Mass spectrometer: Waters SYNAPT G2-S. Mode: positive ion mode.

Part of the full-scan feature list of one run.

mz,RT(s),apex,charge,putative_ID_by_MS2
699.9637,513,5.0e4,2,
571.3440,513,4.5e4,-,
554.0054,513,3.5e4,3,
721.9767,513,3.4e4,2,
568.6806,513,3.1e4,3,
710.4313,513,3.1e4,1,
841.5283,513,3.1e4,1,
490.6327,513,2.9e4,-,
691.4508,513,2.6e4,-,
632.0534,513,1.6e4,3,
827.5080,513,1.4e4,-,
646.7290,513,1.2e4,3,
594.3578,513,1.1e4,-,
189.1482,513,9.0e3,-,
733.4959,513,7.4e3,-,
563.3559,516,2.0e5,-,
658.4158,516,1.7e5,2,
680.4287,516,1.6e5,2,
775.4888,516,7.1e4,2,
797.5017,516,5.4e4,2,
655.9377,516,5.1e4,2,
678.4519,516,3.8e4,-,
647.4246,516,3.2e4,-,
523.3438,516,3.1e4,-,
539.3306,516,2.8e4,3,
773.0098,516,2.7e4,-,
795.0230,516,1.9e4,2,
617.3780,516,1.7e4,3,
145.1222,516,1.5e4,-,
332.2169,516,4.5e3,-,
636.4026,520,2.7e5,2,
614.3897,520,2.5e5,2,
519.3272,520,2.1e5,-,
541.3430,520,1.6e5,2,
731.4629,520,1.3e5,2,
753.4758,520,1.0e5,2,
573.3529,520,4.5e4,-,
728.9838,520,4.2e4,2,
666.4042,520,4.0e4,-,
524.6553,520,3.8e4,3,
588.0286,520,3.6e4,3,
625.4101,520,3.3e4,-,
848.5337,520,2.5e4,-,
602.7027,520,2.5e4,3,
651.7351,520,1.5e4,-,
666.0772,520,1.3e4,-,
799.4995,520,1.2e4,-,
741.4581,520,1.2e4,-,
203.1640,520,1.1e4,-,
595.3663,520,8.7e3,-,
259.1697,520,8.0e3,-,
103.0753,520,7.7e3,-,
237.1576,520,7.2e3,-,
821.5406,520,7.0e3,-,
235.1535,520,5.3e3,-,
675.4489,520,5.1e3,-,
592.3768,525,2.6e5,2,
687.4366,525,2.1e5,2,
709.4495,525,1.5e5,-,
684.9582,525,6.5e4,-,
589.8989,525,6.1e4,-,
611.9117,525,6.0e4,-,
804.5106,525,5.7e4,2,
622.3803,525,5.3e4,-,
706.9709,525,5.1e4,2,
826.5231,525,3.7e4,-,
581.3839,525,3.1e4,-,
159.1379,525,1.9e4,-,
505.3037,525,1.6e4,-,
636.7260,525,1.6e4,3,
824.0436,525,1.3e4,2,
697.4312,525,1.1e4,-,
191.1276,525,9.2e3,-,
147.1015,525,9.0e3,-,
131.1066,525,7.8e3,-,
288.1911,525,7.5e3,-,
310.2041,525,6.2e3,-,
266.1779,525,5.6e3,-,
215.1443,525,5.1e3,-,
665.4233,529,2.5e5,1,
548.3509,529,2.1e5,2,
643.4104,529,1.8e5,1,
760.4834,529,1.0e5,2,
662.9450,529,7.4e4,2,
782.4971,529,7.3e4,-,
592.7002,529,3.6e4,-,
758.0053,529,3.3e4,2,
780.0180,529,2.6e4,2,
607.7090,529,2.5e4,-,
772.0166,529,2.3e4,-,
749.4916,529,2.1e4,-,
652.3997,529,1.6e4,-,
656.4072,529,1.4e4,-,
693.4363,529,8.5e3,-,
756.4758,529,6.6e3,-,
249.1692,529,5.9e3,-,
175.1327,529,3.9e3,-,
496.3385,534,6.8e6,-,LPC 16:0; C24H50NO7P [M+H]+
184.0733,534,1.2e5,-,
104.1071,534,9.9e4,-,
738.4701,534,7.4e4,1,
833.5305,534,3.5e4,2,
735.9917,534,3.3e4,2,
632.9287,534,3.1e4,-,
727.9902,534,3.0e4,-,
750.5059,534,1.5e4,-,
831.5544,534,1.4e4,-,
599.3839,538,2.3e5,1,
694.4435,538,1.9e5,2,
621.3967,538,1.7e5,2,
526.3373,538,9.3e4,2,
716.9581,538,8.7e4,-,
789.5037,538,6.5e4,1,
691.9645,538,6.4e4,2,
596.9056,538,5.8e4,2,
811.5164,538,5.0e4,1,
618.9189,538,4.6e4,-,
713.9783,538,4.4e4,-,
795.5393,538,3.9e4,-,
705.9758,538,3.8e4,2,
702.4322,538,3.8e4,2,
612.3816,538,2.8e4,-,
610.4023,538,2.8e4,-,
787.0260,538,2.5e4,2,
809.0361,538,1.9e4,2,
675.4179,538,1.4e4,-,
778.5128,538,1.3e4,-,
641.3978,538,1.2e4,-,
690.4298,538,9.8e3,-,
722.4612,538,8.9e3,-,
713.4382,538,8.4e3,-,
317.2114,538,7.4e3,-,
244.1650,538,5.1e3,-,
217.1797,538,4.5e3,-,
522.3528,543,2.9e6,-,LPC 18:1; C26H52NO7P [M+H]+
544.3345,543,3.2e5,-,
672.4307,543,1.5e5,1,
767.4898,543,8.0e4,-,
669.9522,543,5.7e4,-,
765.0110,543,3.5e4,2,
757.0122,543,2.8e4,2,
754.4634,543,1.4e4,-,
776.4812,543,1.3e4,-,
678.4381,543,7.9e3,-,
659.4298,543,6.9e3,-,
590.3843,543,6.6e3,-,
205.1431,543,6.3e3,-,
161.1171,543,4.4e3,-,
173.1535,543,4.3e3,-,
115.1116,543,4.3e3,-,
628.4044,547,1.7e5,1,
650.4174,547,1.7e5,-,
723.4642,547,1.2e5,2,
745.4765,547,9.8e4,-,
625.9264,547,5.3e4,2,
720.9859,547,4.5e4,2,
742.9977,547,4.1e4,2,
818.5232,547,4.0e4,1,
734.9957,547,3.1e4,-,
731.4525,547,2.9e4,2,
816.0437,547,1.7e4,-,
624.4022,547,6.9e3,-,
815.5093,551,3.7e5,-,
771.4828,551,2.0e5,1,
701.4510,551,1.2e5,1,
766.5255,551,5.4e4,-,
796.5114,551,5.3e4,2,
698.9725,551,4.5e4,2,
794.5348,551,4.1e4,-,
817.5150,551,4.0e4,-,
793.5253,551,3.3e4,2,
709.9397,551,1.9e4,2,
395.3655,551,1.6e4,-,
786.0332,551,1.4e4,-,
804.4994,551,1.4e4,-,
634.4119,551,5.8e3,-,
683.4307,556,1.1e6,-,
551.3527,556,9.8e5,1,
640.4083,556,8.2e5,-,
596.3822,556,7.5e5,-,
699.4044,556,3.1e5,-,
678.4752,556,2.5e5,-,
727.4567,556,2.5e5,1,
661.4479,556,1.4e5,-,
685.4361,556,8.3e4,-,
679.4379,556,6.9e4,-,
774.4973,556,4.9e4,2,
752.4828,556,4.5e4,-,
705.4729,556,3.7e4,-,
676.9599,556,2.7e4,-,
723.5044,556,2.1e4,-,
133.0859,556,2.0e4,-,
847.5431,556,1.9e4,2,
764.5183,556,1.7e4,-,
177.1121,556,1.4e4,-,
783.4890,556,1.3e4,-,
763.5048,556,9.6e3,-,
507.3268,559,1.2e6,1,
463.3007,559,9.7e5,1,
657.4248,559,6.5e4,-,
730.4715,559,6.1e4,1,
825.5306,559,3.1e4,-,
697.4464,564,9.5e4,1,
184.0731,564,8.0e4,-,
708.4574,564,5.7e4,-,
803.5177,564,2.7e4,-,
716.4444,564,1.9e4,1,
689.4382,564,1.0e4,-,
808.5797,568,7.1e4,1,
786.5965,568,6.7e4,1,C44H85NO8P+
653.4195,568,5.7e4,-,
686.4455,568,5.3e4,1,
664.4315,568,5.0e4,-,
759.4917,568,4.3e4,-,
785.4981,568,3.8e4,1,
781.5042,568,3.7e4,-,
767.4812,568,2.1e4,2,
694.4345,568,2.1e4,-,
738.4588,568,2.0e4,2,
695.4306,568,1.6e4,1,
812.5030,568,1.5e4,-,
747.4617,568,1.3e4,-,
755.4857,568,1.2e4,1,
805.4972,568,1.1e4,-,
828.5389,568,1.1e4,-,
739.4507,568,1.1e4,-,
827.5063,568,1.0e4,-,
834.5205,568,1.0e4,-,
830.5175,568,9.3e3,-,
734.4663,568,9.2e3,-,
709.4325,568,8.0e3,-,
791.0016,568,7.2e3,-,
761.4904,568,7.1e3,-,
838.5323,568,7.0e3,-,
524.3685,573,1.6e6,-,LPC 18:0; C26H54NO7P [M+H]+
782.5656,573,4.1e5,1,
546.3506,573,3.3e5,-,C26H54NNaO7P+
804.5470,573,1.2e5,1,
820.5214,573,4.3e4,1,
737.4774,573,3.8e4,-,
810.5218,573,2.7e4,1,
830.5614,573,2.5e4,-,
832.5355,573,2.3e4,1,
768.4782,573,2.0e4,-,
841.5249,573,2.0e4,1,
746.4688,573,1.8e4,-,
843.5363,573,1.7e4,-,
813.6814,573,1.7e4,1,C47H94N2O6P+
844.5290,573,1.7e4,1,
802.5079,573,1.6e4,-,
791.5037,573,1.6e4,1,
756.4685,573,1.6e4,2,
815.6951,573,1.4e4,-,
736.4760,573,1.4e4,-,
740.4712,573,1.4e4,-,
748.4804,573,1.4e4,-,
749.4751,573,1.4e4,-,
812.6116,573,1.3e4,1,
787.6637,573,1.3e4,-,
704.4425,573,1.2e4,-,
726.4626,573,1.2e4,-,
846.5385,573,1.0e4,2,
820.5815,573,9.9e3,-,
710.4533,573,9.5e3,-,
670.4163,573,9.5e3,-,
733.4748,573,8.7e3,-,
706.4374,573,8.6e3,-,
838.5489,573,8.4e3,-,
728.4493,573,7.5e3,-,
700.9465,573,7.1e3,-,
800.5251,573,6.9e3,-,
781.0043,573,6.7e3,-,
761.5040,573,6.5e3,-,
788.9961,573,6.5e3,-,
703.4340,573,6.2e3,-,
703.4574,573,6.2e3,-,
840.0389,573,6.1e3,-,
715.4634,577,3.2e4,1,
693.4488,577,2.8e4,-,
788.5082,577,2.5e4,-,
723.4544,577,2.3e4,-,
766.4966,577,2.2e4,-,
758.4767,577,2.0e4,-,
744.4740,577,1.9e4,-,
794.5093,577,1.8e4,-,
777.4876,577,1.8e4,1,
795.5071,577,1.7e4,-,
800.5009,577,1.7e4,-,
801.5088,577,1.7e4,-,
743.4695,577,1.7e4,-,
762.4744,577,1.6e4,1,
755.4731,577,1.6e4,-,
702.4401,577,1.6e4,-,
731.4581,577,1.5e4,-,
839.5407,577,1.5e4,-,
835.5236,577,1.5e4,-,
751.4812,577,1.5e4,2,
761.4755,577,1.5e4,-,
733.4539,577,1.4e4,-,
814.5189,577,1.4e4,-,
772.4961,577,1.4e4,1,
792.4972,577,1.4e4,-,
770.4845,577,1.4e4,-,
722.4685,577,1.4e4,-,
720.4500,577,1.4e4,-,
719.4514,577,1.4e4,-,
679.4269,577,1.3e4,-,
754.4863,577,1.3e4,-,
783.4778,577,1.3e4,-,
763.4729,577,1.2e4,-,
750.4661,577,1.2e4,-,
752.9715,577,1.1e4,-,
777.5012,577,1.1e4,-,
682.4368,577,1.1e4,-,
778.4828,577,1.1e4,-,
707.4563,577,1.1e4,-,
765.4984,577,1.1e4,2,
836.5389,577,1.1e4,-,
773.9930,577,1.0e4,-,
790.4868,577,1.0e4,-,
774.9852,577,1.0e4,-,
809.5291,577,9.8e3,-,
791.5153,577,9.6e3,1,
741.4577,577,9.6e3,-,
849.5296,577,9.4e3,-,
831.5236,577,9.4e3,-,
739.4829,577,9.0e3,-,
709.4473,577,8.8e3,-,
714.4440,577,8.8e3,-,
750.4899,577,8.6e3,-,
812.0086,577,8.6e3,-,
763.2963,577,8.4e3,-,
842.5473,577,8.2e3,-,
818.0207,577,7.9e3,-,
691.4332,577,7.9e3,-,
729.9699,577,7.6e3,-,
762.9893,577,7.4e3,2,
804.0061,577,7.3e3,-,
676.4193,577,6.6e3,-,
819.5076,577,6.6e3,-,
681.4435,577,6.4e3,-,
841.5495,577,5.8e3,-,
799.5078,581,1.9e4,-,
806.5115,581,1.9e4,1,
787.5005,581,1.8e4,-,
711.4555,581,1.6e4,-,
775.4879,581,1.6e4,1,
780.5010,581,1.5e4,-,
758.4831,581,1.4e4,-,
784.4963,581,1.4e4,-,
815.5237,581,1.3e4,-,
781.4964,581,1.3e4,-,
836.5282,581,1.3e4,-,
813.5144,581,1.3e4,2,
817.5304,581,1.1e4,-,
805.5070,581,1.1e4,-,
748.4607,581,9.5e3,-,
704.4571,581,9.3e3,-,
791.4866,581,8.7e3,-,
811.0160,581,8.4e3,-,
818.6019,581,8.0e3,-,
834.5935,581,7.7e3,-,
845.5578,581,6.4e3,-,
369.3505,586,6.2e4,-,C27H45+
806.5609,586,4.8e4,1,
798.5223,586,2.0e4,-,
732.5501,586,1.6e4,1,
831.5659,586,1.2e4,-,
792.5860,586,1.1e4,-,
784.5797,590,1.0e5,1,
829.5239,595,7.9e3,-,
780.7002,595,4.2e3,-,
758.5662,598,8.5e5,1,C42H81NO8P+
830.5342,598,1.1e4,-,
849.5427,598,9.1e3,-,
799.5277,598,7.9e3,-,
816.5222,598,7.9e3,-,
848.9371,598,4.4e3,-,
830.3340,598,4.0e3,-,
721.4730,603,1.4e4,-,
784.5056,603,1.3e4,-,
781.0485,603,9.5e3,-,
749.4709,603,8.6e3,-,
802.5253,603,8.0e3,-,
779.4902,603,6.4e3,-,
814.5324,603,6.3e3,-,
808.5359,603,5.8e3,-,
821.0272,603,5.5e3,1,
759.8936,603,5.3e3,-,
812.7248,603,4.9e3,-,
833.0301,603,4.7e3,2,
758.9908,603,4.7e3,-,
826.5418,603,4.6e3,-,
800.9106,603,4.5e3,-,
821.3352,603,4.5e3,-,
843.0454,603,4.4e3,-,
725.8614,603,4.3e3,-,
831.3277,603,4.3e3,-,
801.9075,603,3.9e3,-,
819.1243,603,3.6e3,-,
